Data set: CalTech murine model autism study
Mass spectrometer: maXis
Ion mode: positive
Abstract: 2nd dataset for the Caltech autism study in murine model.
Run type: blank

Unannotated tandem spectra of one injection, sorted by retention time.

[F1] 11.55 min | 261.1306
> 261.1305 ... 100
> 236.9050 ... 12
> 218.1472 ... 9
> 162.9819 ... 8
> 184.0226 ... 7
> 218.8841 ... 6
> 135.0070 ... 6
> 134.0667 ... 6
> 123.0775 ... 6
> 149.0611 ... 6
> 242.0024 ... 6
> 256.8937 ... 6
> 230.8644 ... 4

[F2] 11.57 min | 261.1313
> 261.1322 ... 100
> 235.9032 ... 11
> 215.1024 ... 10
> 197.9002 ... 8
> 236.8926 ... 8
> 256.9614 ... 8
> 154.8786 ... 8
> 220.1692 ... 8
> 237.8915 ... 7
> 170.9962 ... 5
> 243.1560 ... 4

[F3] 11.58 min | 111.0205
> 97.0097 ... 100
> 88.0048 ... 80
> 101.0125 ... 43
> 100.0145 ... 40
> 109.0200 ... 39
> 98.0029 ... 39
> 83.9989 ... 36
> 79.0005 ... 28
> 111.0175 ... 26
> 99.9980 ... 18
> 106.0154 ... 18
> 89.0017 ... 15
> 96.9854 ... 15

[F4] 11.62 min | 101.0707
> 101.0708 ... 100
> 79.9961 ... 11

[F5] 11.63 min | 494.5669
> 494.5683 ... 100
> 184.8918 ... 5
> 474.7937 ... 3
> 233.0629 ... 3
> 346.7935 ... 3
> 444.2699 ... 3
> 207.0979 ... 2
> 209.8052 ... 2
> 175.0401 ... 2
> 491.3271 ... 2
> 436.2982 ... 2
> 129.9890 ... 2
> 492.2180 ... 2
> 80.9492 ... 2

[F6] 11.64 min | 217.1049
> 217.1038 ... 100
> 174.9551 ... 17
> 135.9247 ... 9
> 133.9291 ... 9
> 151.9388 ... 6
> 134.9260 ... 5
> 80.9504 ... 5
> 137.9248 ... 5
> 90.9764 ... 5
> 115.9635 ... 4
> 176.9278 ... 4
> 194.9655 ... 4
> 128.9645 ... 3
> 133.0224 ... 3

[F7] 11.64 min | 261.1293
> 261.1293 ... 100
> 233.9086 ... 16
> 238.8770 ... 12
> 243.9032 ... 12
> 259.1565 ... 8
> 219.8806 ... 8
> 178.1313 ... 7
> 189.0685 ... 7
> 145.0591 ... 7
> 215.8892 ... 6
> 237.8966 ... 6
> 237.9941 ... 6
> 207.8808 ... 5
> 190.9879 ... 5

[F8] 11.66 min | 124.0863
> 124.0867 ... 100
> 123.0541 ... 88
> 124.0390 ... 60
> 123.0960 ... 8

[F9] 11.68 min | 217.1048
> 217.1056 ... 100
> 133.9305 ... 14
> 176.9490 ... 12
> 174.9572 ... 10
> 135.9264 ... 8
> 80.9473 ... 6
> 151.9359 ... 6
> 154.9368 ... 5
> 158.0973 ... 5
> 170.1189 ... 5
> 202.0805 ... 4
> 143.9856 ... 4
> 113.0586 ... 4
> 135.0703 ... 4

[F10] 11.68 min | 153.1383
> 153.1362 ... 100
> 137.0939 ... 9
> 135.9288 ... 7
> 136.0911 ... 7
> 112.9084 ... 5

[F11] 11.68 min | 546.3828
> 544.3597 ... 100
> 183.0637 ... 90
> 201.0756 ... 70
> 543.4285 ... 57
> 165.0538 ... 54
> 243.0825 ... 52
> 527.9993 ... 49
> 177.0728 ... 45
> 456.0686 ... 44
> 197.9794 ... 42
> 514.6066 ... 41
> 232.1052 ... 40
> 467.3367 ... 40
> 236.9465 ... 39

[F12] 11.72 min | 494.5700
> 494.5662 ... 100
> 257.0877 ... 3
> 228.1216 ... 3
> 285.8127 ... 3
> 87.0470 ... 3
> 243.2881 ... 3
> 276.9420 ... 3
> 391.0241 ... 3
> 471.8997 ... 3
> 101.0692 ... 3
> 185.8796 ... 3
> 329.8339 ... 3
> 298.2368 ... 3
> 170.0356 ... 3
